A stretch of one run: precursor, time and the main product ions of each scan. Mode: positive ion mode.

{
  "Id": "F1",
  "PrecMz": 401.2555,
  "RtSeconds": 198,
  "data": [[401.260, 1000], [343.191, 670], [341.243, 286], [323.228, 743], [312.311, 122], [312.292, 183], [311.307, 304], [289.090, 234], [289.073, 314], [175.008, 91]]
}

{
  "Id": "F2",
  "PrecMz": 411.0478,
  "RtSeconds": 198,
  "data": [[411.046, 266], [351.305, 159], [232.982, 48], [217.129, 13], [217.018, 1000], [195.032, 25], [167.030, 40], [150.025, 38], [149.023, 54]]
}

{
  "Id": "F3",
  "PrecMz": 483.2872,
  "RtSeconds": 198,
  "data": [[466.384, 213], [423.257, 405], [400.245, 99], [359.217, 373], [341.199, 1000], [323.229, 354], [284.169, 124], [113.097, 621], [95.083, 144]]
}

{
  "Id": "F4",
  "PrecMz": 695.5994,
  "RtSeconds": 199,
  "data": [[695.597, 268], [635.477, 18], [635.438, 42], [429.035, 20], [411.043, 201], [369.326, 18], [351.307, 1000], [351.181, 13], [350.312, 52], [329.253, 17], [217.015, 61], [59.062, 30]]
}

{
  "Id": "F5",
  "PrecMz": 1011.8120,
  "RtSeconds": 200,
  "data": [[1011.809, 865], [951.787, 116], [951.701, 42], [727.540, 154], [685.532, 37], [667.516, 1000], [653.514, 21], [635.498, 33], [607.504, 10], [443.285, 16], [443.263, 11], [383.235, 19], [327.220, 15], [309.206, 42]]
}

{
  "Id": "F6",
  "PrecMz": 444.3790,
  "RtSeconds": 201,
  "data": [[444.380, 1000], [402.256, 15], [384.253, 84], [384.187, 10], [383.251, 10], [381.371, 16], [360.243, 17], [342.259, 16], [342.239, 69], [341.237, 10], [341.228, 11], [328.231, 11], [328.215, 13], [324.263, 12], [324.229, 223], [323.225, 114], [315.172, 11], [310.213, 76], [309.216, 13], [250.180, 22], [100.111, 23], [59.063, 717]]
}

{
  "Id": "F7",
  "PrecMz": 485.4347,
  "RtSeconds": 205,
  "data": [[485.428, 1000], [468.403, 55], [465.253, 18], [445.003, 54], [444.263, 54], [441.199, 36], [425.299, 105], [402.257, 34], [384.247, 393], [365.237, 33], [343.204, 28], [342.235, 414], [324.230, 587], [323.235, 115], [323.214, 172], [298.304, 44], [173.136, 45], [116.966, 9], [101.060, 34], [100.113, 599], [83.086, 16], [59.063, 7]]
}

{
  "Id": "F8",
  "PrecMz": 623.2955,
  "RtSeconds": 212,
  "data": [[623.297, 1000], [545.282, 31], [59.063, 123]]
}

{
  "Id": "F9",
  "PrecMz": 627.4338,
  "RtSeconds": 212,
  "data": [[627.443, 1000], [195.039, 56], [59.065, 114]]
}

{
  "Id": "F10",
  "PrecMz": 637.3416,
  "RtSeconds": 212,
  "data": [[637.334, 1000], [628.953, 17], [581.295, 8], [581.271, 130], [581.233, 48], [577.294, 32], [525.233, 23], [525.216, 34], [525.173, 15], [353.184, 87], [337.017, 12], [297.137, 71], [260.995, 5], [165.030, 30], [133.087, 11]]
}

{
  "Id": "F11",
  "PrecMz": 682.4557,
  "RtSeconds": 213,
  "data": [[665.342, 438], [637.345, 1000], [637.325, 365], [581.278, 335], [531.300, 321], [411.164, 31], [353.173, 232], [307.111, 135], [133.069, 36], [119.087, 186], [59.062, 47]]
}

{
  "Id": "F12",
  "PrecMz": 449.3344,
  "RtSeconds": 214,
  "data": [[449.341, 1000], [432.376, 10], [432.345, 71], [431.383, 51], [431.029, 30], [414.342, 20], [391.078, 38], [388.971, 38], [386.358, 29], [361.099, 55], [279.231, 49], [255.006, 124], [244.179, 23], [243.023, 23], [243.013, 30], [215.183, 14], [195.039, 75], [135.118, 17], [121.099, 11], [116.969, 24], [59.088, 49], [59.063, 740]]
}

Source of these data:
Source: Homo sapiens
This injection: clinical group: no significant arthralgia, stayed on therapy; time: baseline; method: positive mode; material: serum; treatment: before aromatase inhibitor therapy
Dataset: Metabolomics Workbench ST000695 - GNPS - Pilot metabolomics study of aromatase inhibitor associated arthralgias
